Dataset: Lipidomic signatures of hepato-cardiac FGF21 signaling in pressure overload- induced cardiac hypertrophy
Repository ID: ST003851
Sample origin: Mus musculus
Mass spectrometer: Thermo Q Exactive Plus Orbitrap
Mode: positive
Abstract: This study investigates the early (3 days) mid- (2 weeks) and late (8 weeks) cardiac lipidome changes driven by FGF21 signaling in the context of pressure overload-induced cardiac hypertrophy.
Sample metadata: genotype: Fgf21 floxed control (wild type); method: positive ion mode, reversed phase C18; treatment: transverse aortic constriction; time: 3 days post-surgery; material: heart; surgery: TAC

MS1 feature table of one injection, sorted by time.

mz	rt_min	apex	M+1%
579.4272	2.04	6.8e4	64
416.2491	2.04	6.5e4	-
444.3798	2.06	7.2e4	-
686.5420	2.06	6.6e4	-
431.3846	2.07	2.2e5	22
195.1228	2.07	1.6e5	-
510.4370	2.07	1.1e5	-
364.3419	2.07	9.4e4	-
445.4002	2.07	8.3e4	-
430.3642	2.07	6.3e4	-
392.3732	2.08	6.9e4	-
557.4144	2.08	6.6e4	-
584.3952	2.09	2.1e5	35
652.5001	2.09	9.5e4	-
546.3715	2.10	3.5e5	31
560.3872	2.10	2.3e5	36
459.2657	2.10	1.3e5	-
504.3245	2.10	8.9e4	-
642.5157	2.10	7.9e4	-
488.4100	2.12	9.7e4	35
850.5429	2.12	9.6e4	96
604.3801	2.12	7.0e4	-
604.1293	2.13	7.7e4	62
804.8358	2.13	7.7e4	124
608.4732	2.14	8.8e4	-
538.3866	2.16	6.9e5	28
698.3401	2.16	4.7e5	38
740.3871	2.16	3.8e5	41
754.4029	2.16	2.6e5	38
670.3088	2.16	2.6e5	33
712.3554	2.16	1.8e5	39
653.2822	2.16	1.7e5	45
510.3916	2.16	1.4e5	33
466.4095	2.16	1.1e5	-
598.4883	2.16	1.1e5	-
340.3203	2.16	6.4e4	-
654.3315	2.18	8.2e4	-
466.3287	2.19	5.2e5	26
195.1225	2.19	1.8e5	-
724.4099	2.19	9.2e4	-
682.3628	2.19	8.8e4	-
442.3882	2.20	1.9e5	29
540.3471	2.20	6.3e4	-
554.4628	2.22	9.8e4	30
384.3833	2.22	8.1e4	-
433.2853	2.26	3.1e5	31
431.3848	2.26	2.7e5	25
228.1957	2.26	2.4e5	14
445.4002	2.26	9.7e4	-
244.1906	2.26	8.4e4	-
430.3643	2.26	6.2e4	-
510.4371	2.28	1.0e5	-
430.3893	2.32	1.6e5	24
623.5728	2.34	1.7e5	39
466.4106	2.35	9.1e4	26
211.1936	2.36	1.7e5	-
561.4189	2.36	7.2e4	-
484.4365	2.38	1.4e5	-
321.1476	2.38	8.3e4	-
348.2820	2.38	6.9e4	-
695.5578	2.40	9.6e4	49
422.3842	2.42	8.4e4	-
452.3868	2.42	7.3e4	-
429.2529	2.43	6.4e4	-
503.8587	2.47	7.9e4	-
930.4274	2.48	2.0e5	57
885.3688	2.48	1.4e5	62
902.3958	2.48	1.2e5	62
972.4738	2.48	8.7e4	67
986.4898	2.48	7.7e4	65
944.4434	2.48	7.4e4	64
328.3212	2.50	4.6e5	20
525.8721	2.50	1.7e5	73
544.3926	2.50	1.4e5	35
558.4082	2.50	8.6e4	-
457.2867	2.50	6.2e4	-
1050.7365	2.50	6.1e4	61
225.2091	2.53	2.0e5	-
340.3936	2.53	1.3e5	25
239.2248	2.53	9.0e4	-
695.5576	2.56	8.2e4	39
478.4106	2.59	3.6e5	24
455.3346	2.59	3.2e5	26
492.4262	2.59	1.3e5	23
450.3793	2.59	1.3e5	24
310.3103	2.59	8.4e4	-
284.2946	2.60	2.2e5	-
415.3420	2.60	1.8e5	23
227.2062	2.60	6.9e4	-
552.4031	2.61	5.1e5	30
512.3954	2.61	9.1e4	-
454.4258	2.63	1.9e5	26
466.3683	2.64	8.0e5	31
456.4050	2.65	6.6e5	28
525.8720	2.65	8.0e4	80
725.5215	2.69	6.5e4	77
628.1958	2.71	4.3e5	49
458.4723	2.71	3.7e5	29
482.4206	2.71	2.2e5	29
656.2268	2.71	1.7e5	44
655.2064	2.71	6.5e4	-
703.5083	2.73	7.8e4	84
402.3134	2.73	6.6e4	-
598.4110	2.74	2.4e5	40
335.1628	2.75	9.0e4	-
468.4415	2.77	2.2e5	29
681.4954	2.77	1.0e5	75
321.1476	2.77	8.4e4	-
602.4345	2.78	6.9e4	-
659.4824	2.80	1.0e5	83
637.4693	2.87	1.1e5	80
458.4206	2.89	1.2e5	-
450.4308	2.90	9.6e5	31
195.1229	2.90	1.7e5	-
615.4561	2.90	1.1e5	69
511.2560	2.90	1.1e5	-
468.4413	2.92	1.4e5	-
792.5180	2.92	9.4e4	-
769.6483	2.93	1.1e6	42
746.5961	2.93	8.1e5	-
443.2682	2.93	7.7e5	22
801.5768	2.93	6.4e5	41
194.1176	2.93	4.8e5	-
770.5361	2.93	4.3e5	43
742.6371	2.93	4.1e5	42
185.9835	2.93	3.7e5	-
175.9546	2.93	3.0e5	-
763.5661	2.93	2.6e5	44
427.2906	2.93	2.5e5	23
768.6516	2.93	2.2e5	-
174.9567	2.93	2.2e5	-
365.3235	2.93	2.2e5	-
818.5670	2.93	2.1e5	-
184.9856	2.93	2.0e5	-
741.5829	2.93	1.5e5	-
460.2583	2.93	1.3e5	-
791.5478	2.93	1.3e5	-
290.2686	2.93	1.2e5	-
785.5995	2.93	1.0e5	-
201.9757	2.93	9.4e4	-
290.1596	2.93	8.4e4	-
186.9810	2.93	7.8e4	-
838.5604	2.93	7.7e4	-
334.1856	2.93	7.5e4	-
179.1065	2.93	7.2e4	-
459.2491	2.93	6.4e4	-
359.3154	2.96	9.2e5	20
341.3047	2.96	6.8e5	23
376.3421	2.96	3.8e5	21
437.1936	2.96	2.3e5	29
229.2273	2.96	1.6e5	-
202.9735	2.96	1.2e5	-
463.3374	2.96	1.1e5	-
593.4426	2.96	9.3e4	69
382.3312	2.96	9.0e4	-
348.2014	2.96	6.9e4	-
315.2529	2.96	6.5e4	-
300.1443	2.96	6.5e4	-
783.6638	2.98	7.3e5	46
453.2537	2.98	2.0e5	-
195.1227	2.98	1.7e5	-
782.6671	2.98	1.5e5	-
770.6682	2.98	9.2e4	59
378.2483	2.99	1.0e5	-
571.4298	3.00	1.3e5	63
176.1394	3.00	7.6e4	-
450.3577	3.04	1.4e6	29
492.4048	3.04	1.3e6	33
413.2662	3.04	6.4e5	29
464.3736	3.04	3.8e5	31
549.4163	3.04	1.3e5	57
435.3218	3.04	9.3e4	-
167.0341	3.04	7.3e4	-
506.3841	3.04	6.8e4	-
539.4424	3.08	9.8e4	-
527.4035	3.08	9.6e4	-
394.3678	3.10	3.2e5	23
844.6723	3.12	6.9e4	-
371.3153	3.13	4.5e5	21
416.3732	3.13	2.6e5	24
430.3890	3.13	1.6e5	29
505.3896	3.13	9.8e4	59
538.4230	3.13	6.4e4	-
470.4194	3.15	1.0e5	36
494.3600	3.16	1.8e5	23
484.3843	3.16	1.5e5	23
195.1227	3.16	1.5e5	-
483.4147	3.16	9.8e4	-
489.8703	3.17	9.1e4	74
483.3760	3.17	8.7e4	56
667.4602	3.20	1.6e5	80
195.1226	3.21	1.5e5	-
479.3726	3.21	8.0e4	-
328.2329	3.21	6.8e4	-
679.3639	3.23	1.3e6	32
694.3997	3.23	7.1e5	42
665.3483	3.23	6.5e5	-
643.2924	3.23	3.2e5	-
736.4100	3.23	2.6e5	-
736.4459	3.23	2.1e5	-
693.5778	3.26	1.4e5	-
347.2920	3.26	6.1e4	-
822.5652	3.27	1.3e5	47
486.5034	3.29	4.6e5	38
820.5493	3.29	9.2e4	57
453.8789	3.29	6.3e4	-
458.4205	3.30	6.9e5	28
756.6201	3.31	2.2e5	-
844.6723	3.31	8.5e4	-
560.4235	3.33	1.7e5	-
195.1227	3.33	1.5e5	-
490.4256	3.33	9.1e4	-
667.4609	3.33	7.2e4	-
662.4104	3.35	1.4e5	-
651.6036	3.35	9.3e4	-
312.3257	3.35	6.9e4	-
881.5895	3.35	6.8e4	-
759.5653	3.36	1.1e6	42
550.4834	3.36	9.9e4	-
463.3781	3.36	6.3e4	-
422.3840	3.38	6.3e4	-
195.1228	3.39	1.4e5	-
512.4679	3.41	8.0e4	-
225.2090	3.42	2.7e5	-
576.4190	3.42	1.2e5	-
800.6467	3.42	1.1e5	44
712.5943	3.43	3.4e5	36
546.4085	3.45	2.4e5	-
584.4530	3.45	1.8e5	-
560.4239	3.45	1.5e5	-
504.3607	3.45	9.0e4	-
459.3030	3.45	6.6e4	-
213.1905	3.46	8.5e4	-
368.4249	3.48	1.2e6	25
458.4207	3.48	3.0e5	27
820.5493	3.49	1.3e5	43
838.5600	3.50	2.0e5	53
749.5463	3.52	8.4e4	-
385.2735	3.53	6.9e5	29
884.5441	3.53	5.4e5	54
889.4995	3.53	2.2e5	53
912.5755	3.53	1.2e5	56
867.5175	3.53	9.6e4	55
911.4813	3.53	8.9e4	-
926.5909	3.53	7.0e4	-
702.2140	3.54	5.4e5	54
729.2245	3.54	1.0e5	-
759.5649	3.54	9.8e4	-
410.3626	3.56	1.1e6	26
511.4834	3.56	7.7e5	31
455.4205	3.56	6.1e5	27
580.4339	3.56	3.7e5	32
469.4363	3.56	3.3e5	-
756.6194	3.56	1.4e5	-
154.1225	3.56	1.3e5	-
483.4519	3.56	1.2e5	-
606.4494	3.56	9.8e4	-
668.5674	3.57	5.2e5	35
195.1226	3.57	1.5e5	-
312.3256	3.57	1.1e5	-
484.4361	3.59	2.1e5	29
705.5779	3.60	1.1e5	-
464.3738	3.60	6.7e4	-
510.4520	3.61	7.1e4	-
227.2061	3.66	9.5e4	-
195.1228	3.67	1.4e5	-
456.4566	3.68	7.4e4	-
860.5443	3.71	7.9e4	-
712.5941	3.72	1.9e5	35
410.3181	3.72	1.1e5	-
624.5419	3.75	6.7e5	36
473.2649	3.79	1.9e5	30
836.5447	3.82	3.1e5	45
337.2733	3.82	2.9e5	26
385.2738	3.82	2.3e5	29
841.5001	3.82	1.6e5	48
864.5762	3.82	8.8e4	55
784.5286	3.82	6.7e4	49
819.5181	3.82	6.3e4	-
863.4817	3.82	6.1e4	-
511.4840	3.86	1.2e5	-
409.3290	3.86	8.1e4	-
521.4320	3.87	1.7e5	34
424.3786	3.87	9.0e4	-
808.5497	3.87	6.5e4	-
525.4997	3.87	6.5e4	-
826.5391	3.89	1.3e5	53
665.5107	3.89	1.1e5	45
593.4895	3.89	8.0e4	-
668.5680	3.92	2.0e5	35
195.1228	3.92	1.4e5	-
582.8877	3.94	6.4e4	66
580.5157	3.96	8.0e5	35
488.8820	3.97	7.5e4	-
239.2247	4.00	1.3e5	-
822.5652	4.00	1.0e5	47
195.1227	4.02	1.4e5	-
810.5437	4.02	1.1e5	54
962.7409	4.04	9.7e5	60
321.5848	4.04	4.3e5	61
838.5601	4.04	1.3e5	54
594.4497	4.05	7.0e4	-
538.4471	4.06	6.3e4	-
344.2944	4.08	1.3e5	-
195.1227	4.09	1.4e5	-
612.1639	4.09	9.2e4	48
856.5131	4.09	6.8e4	-
336.2597	4.12	9.0e5	55
211.1935	4.13	2.3e5	-
801.5530	4.13	1.8e5	52
829.5843	4.13	1.1e5	58
842.5796	4.13	6.5e4	-
219.1743	4.13	6.2e4	-
624.5413	4.14	1.8e5	39
828.5644	4.14	1.0e5	52
470.4723	4.16	1.1e5	-
337.2732	4.17	2.1e5	23
788.5445	4.17	7.5e4	-
882.5289	4.19	1.1e5	62
766.4816	4.20	7.5e4	51
536.4893	4.21	6.9e5	31
802.5392	4.25	6.3e5	50
852.5548	4.27	5.1e5	55
496.4729	4.28	2.5e5	29
195.1227	4.30	1.3e5	-
796.5495	4.30	7.0e4	51
1006.7670	4.35	1.3e6	63
336.2597	4.35	2.7e5	61
434.3112	4.35	6.1e4	-
623.5037	4.36	7.5e4	51
195.1226	4.39	1.4e5	-
737.6036	4.39	1.0e5	-
340.3205	4.41	4.6e5	20
752.5227	4.41	7.4e4	46
848.5800	4.42	6.8e4	58
787.5961	4.43	2.8e5	45
580.5144	4.43	1.4e5	36
823.6045	4.45	1.5e6	50
693.5413	4.45	3.6e5	46
412.3056	4.46	6.5e5	45
514.5347	4.46	5.3e5	42
424.4874	4.47	3.1e5	-
776.2328	4.47	2.8e5	62
850.5360	4.47	2.7e5	46
956.4783	4.47	1.5e5	68
970.4942	4.47	1.1e5	59
914.4321	4.47	9.7e4	61
803.2440	4.47	9.7e4	65
869.3734	4.47	7.2e4	-
618.4654	4.50	3.2e5	39
632.4810	4.50	1.7e5	35
810.5077	4.50	1.1e5	50
599.5041	4.50	9.1e4	-
475.2977	4.50	8.1e4	-
576.4189	4.50	7.7e4	-
876.5599	4.50	6.3e4	-
536.4808	4.54	8.7e5	34
480.4181	4.54	2.4e5	-
522.4651	4.55	1.3e6	31
435.3600	4.55	4.8e5	28
492.4626	4.55	4.7e5	31
838.5602	4.55	4.2e5	49
385.2737	4.55	2.1e5	23
494.4336	4.55	1.3e5	-
866.5911	4.55	1.3e5	60
728.5231	4.55	9.6e4	44
562.5410	4.55	8.6e4	-
520.4942	4.55	7.5e4	-
508.4494	4.55	7.4e4	-
339.2891	4.57	3.1e5	24
843.5155	4.57	1.3e5	57
821.5338	4.57	6.3e4	-
752.5387	4.58	2.5e5	50
710.4913	4.58	1.6e5	44
723.4869	4.58	1.4e5	40
766.5542	4.58	1.3e5	53
724.5074	4.58	8.6e4	45
647.4230	4.58	6.6e4	-
717.5550	4.60	1.2e5	38
525.4996	4.64	6.9e5	35
438.3942	4.64	4.5e5	27
608.4657	4.64	3.9e5	32
539.5153	4.64	3.3e5	34
483.4523	4.64	2.4e5	29
497.4680	4.64	1.3e5	-
154.1226	4.64	6.2e4	-
195.1228	4.69	1.5e5	-
933.6328	4.69	6.8e4	-
863.5558	4.69	6.3e4	-
484.4874	4.71	8.8e4	-
900.5549	4.73	6.2e5	55
472.4358	4.73	4.5e5	32
427.3779	4.73	4.1e5	27
894.6005	4.73	3.3e5	59
808.4891	4.73	2.8e5	51
486.4514	4.73	2.2e5	-
512.4674	4.73	1.5e5	29
514.4830	4.73	1.5e5	-
444.4044	4.73	1.3e5	-
479.3705	4.73	1.1e5	-
